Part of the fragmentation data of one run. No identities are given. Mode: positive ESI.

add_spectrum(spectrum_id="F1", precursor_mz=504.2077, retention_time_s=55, Mz=[178.0873,132.0809,196.0985,197.0674,121.0288,357.0555,179.0884,196.0593,197.0985], RelativeIntensity=[100,23,23,20,17,10,9,7,4])

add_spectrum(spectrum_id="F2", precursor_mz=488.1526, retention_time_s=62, Mz=[188.0709,146.0603,189.0744,205.0976,159.0932,285.1454,144.0818,242.0510], RelativeIntensity=[100,19,15,13,6,6,4,4])

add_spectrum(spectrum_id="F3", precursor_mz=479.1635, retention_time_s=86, Mz=[285.1238,195.0929,479.1694,286.1265,303.1351,196.0938,207.0940,267.1159,299.0413,257.0363,303.1046,304.1417,239.0208,317.0550], RelativeIntensity=[100,50,34,18,11,10,10,9,7,6,6,6,6,5])

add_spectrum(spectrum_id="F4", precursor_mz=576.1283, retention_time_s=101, Mz=[236.0227,218.0125,254.0340,397.0699,415.0804,192.0337,174.0226,327.1008,210.0447,309.0905,398.0726,345.1117,416.0831,272.0442,353.0815,219.0158,228.0542,371.0895,255.0371,237.0253,328.1051,105.0335,346.1154,358.0612,211.0451,310.0932,193.0364], RelativeIntensity=[100,91,90,88,69,44,40,38,37,20,18,17,13,12,11,10,10,9,9,8,7,6,5,5,5,4,4])

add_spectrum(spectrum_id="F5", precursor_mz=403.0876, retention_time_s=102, Mz=[224.0297,105.0334,225.0322,295.1024,223.0948], RelativeIntensity=[100,12,11,8,4])

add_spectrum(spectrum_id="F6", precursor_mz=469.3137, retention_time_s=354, Mz=[469.3144,259.1163,171.0637,173.0795,261.1302,260.1195,365.2681,321.2413,363.2527,129.0528], RelativeIntensity=[100,26,11,6,3,3,3,3,2,2])

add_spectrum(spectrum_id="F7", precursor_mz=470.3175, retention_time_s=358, Mz=[259.1163,215.0899,470.3168,217.1052,261.1310,260.1195,409.2946,216.0933], RelativeIntensity=[100,93,74,27,10,9,9,7])

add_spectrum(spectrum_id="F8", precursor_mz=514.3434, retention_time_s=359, Mz=[514.3433,259.1169,303.1432,215.0905,261.1304,304.1455,173.0796,171.0647,260.1196,365.2673,305.1550,453.3203,217.1057], RelativeIntensity=[100,85,85,16,15,12,11,10,9,7,6,6,6])

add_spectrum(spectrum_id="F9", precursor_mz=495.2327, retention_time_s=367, Mz=[495.2348,221.0042,104.9938,116.9920], RelativeIntensity=[100,5,5,4])

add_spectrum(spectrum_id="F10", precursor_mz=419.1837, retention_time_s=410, Mz=[419.1847,321.1447,146.9831,221.0533,285.1130,135.0028,161.0979,203.0457], RelativeIntensity=[100,19,10,6,3,3,3,2])

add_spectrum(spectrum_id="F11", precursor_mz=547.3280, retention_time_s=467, Mz=[375.1725,431.2361,319.1095,376.1814,487.2945,509.2803,432.2409,263.0468], RelativeIntensity=[100,29,25,17,11,9,9,5])

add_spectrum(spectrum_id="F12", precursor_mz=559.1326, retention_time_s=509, Mz=[559.1311,559.0707], RelativeIntensity=[100,2])

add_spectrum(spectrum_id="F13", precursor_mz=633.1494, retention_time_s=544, Mz=[633.1495,357.0719,301.0594,356.0713,225.0620,358.0679,299.0658], RelativeIntensity=[100,1,1,1,1,1,1])

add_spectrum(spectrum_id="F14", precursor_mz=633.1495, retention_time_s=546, Mz=[633.1506,80.9487], RelativeIntensity=[100,2])

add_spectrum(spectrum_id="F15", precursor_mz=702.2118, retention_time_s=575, Mz=[355.0710,223.0634,356.0683,359.0307,644.0092,429.0869,299.0631,371.1030,267.0012,357.0657,285.0088,341.0170,281.0497,225.0458,360.0296,297.0858,430.0917,300.0637,431.0921,286.0119,301.0601,342.0185,283.0508,343.0172,149.0447,207.0364,167.0562,445.1248,282.0559,73.0488,361.0294,224.0627,446.1238,136.0479,358.0649,284.8213], RelativeIntensity=[100,47,46,42,38,35,31,30,26,24,23,23,22,19,18,13,13,12,11,10,9,9,9,8,7,7,7,7,7,6,6,5,5,5,4,4])

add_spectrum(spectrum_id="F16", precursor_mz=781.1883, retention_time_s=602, Mz=[781.1877,357.0677,355.0711,356.0734,373.0999,431.0864,299.0613,359.0285,361.0282,358.0694,281.0512,371.1012,301.0517,372.1048,343.0173,73.0461,223.0629,190.9022,285.0097,227.0401,430.0982,225.0418,283.0515,300.0602,360.0270,282.0518,429.0864,342.7693,287.0066,266.9996,341.0150], RelativeIntensity=[100,5,5,4,3,3,3,2,2,2,2,2,2,2,2,2,1,1,1,1,1,1,1,1,1,1,1,1,1,1,1])

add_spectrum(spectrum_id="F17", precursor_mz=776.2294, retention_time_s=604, Mz=[355.0717,223.0645,359.0298,356.0707,299.0638,371.1000,281.0528,285.0102,357.0681,429.0890,372.1068,267.0016,341.0173,297.0798,360.0315,225.0449,342.0205,149.0463,301.0602,300.0642,361.0267,224.0636,73.0461,430.0874,415.0396,207.0320,358.0674,503.1049,282.0564,445.1224,373.0968], RelativeIntensity=[100,39,32,29,28,23,19,19,17,13,13,12,12,9,8,7,7,7,6,6,6,6,6,6,5,5,5,4,4,4,4])

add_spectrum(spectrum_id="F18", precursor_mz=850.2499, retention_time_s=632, Mz=[355.0708,371.1010,356.0731,359.0293,299.0633,223.0645,429.0901,357.0689,281.0523,341.0223,285.0109,372.1030,267.0006,430.0912,297.0833,445.1191,360.0300,225.0453,373.0967,73.0485,300.0642,149.0460,446.1212,282.0535,415.0374,301.0603,147.0682,431.0906,343.0154,342.0169], RelativeIntensity=[100,34,33,29,26,25,24,18,17,15,14,12,11,10,10,10,10,8,7,7,6,5,5,5,5,5,5,4,4,4])

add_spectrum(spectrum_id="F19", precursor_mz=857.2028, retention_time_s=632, Mz=[855.2077,857.2060,357.0695,355.0696,356.0720,358.0692,343.0157,361.0278,359.0322,431.0842,299.0680,373.1032,374.0967,286.0103,432.0916,283.0506,300.0608,285.0086,268.9881,345.0143,433.0880,223.0671,226.0565,225.0463,301.0591,447.1171,448.1139], RelativeIntensity=[100,71,37,24,17,15,13,11,10,9,8,8,7,7,6,6,6,6,5,5,5,5,5,4,4,4,4])

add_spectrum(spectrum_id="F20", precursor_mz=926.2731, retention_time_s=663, Mz=[355.0712,371.1029,359.0302,356.0727,429.0904,299.0644,223.0649,372.1035,285.0122,357.0682,281.0518,430.0929,445.1226,341.0185,373.0995,297.0832,360.0296,431.0909,300.0616,343.0176,361.0264,446.1206,225.0455,342.0184,374.0973,149.0448,282.0521,267.0023,358.0714,301.0617,503.1092,432.0935,286.0135,73.0474], RelativeIntensity=[100,47,38,36,28,24,24,19,19,18,16,16,15,14,12,9,9,9,8,7,7,7,6,6,5,5,5,5,5,5,4,4,4,4])

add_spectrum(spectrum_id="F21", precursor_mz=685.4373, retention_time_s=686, Mz=[685.4373], RelativeIntensity=[100])

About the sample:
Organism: Homo sapiens
Mass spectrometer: maXis
Study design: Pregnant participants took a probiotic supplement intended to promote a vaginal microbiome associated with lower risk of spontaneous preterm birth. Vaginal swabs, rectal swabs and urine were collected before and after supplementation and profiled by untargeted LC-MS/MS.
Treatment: before probiotic supplement
Clinical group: pregnant
Method: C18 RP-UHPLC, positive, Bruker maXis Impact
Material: urine
Study: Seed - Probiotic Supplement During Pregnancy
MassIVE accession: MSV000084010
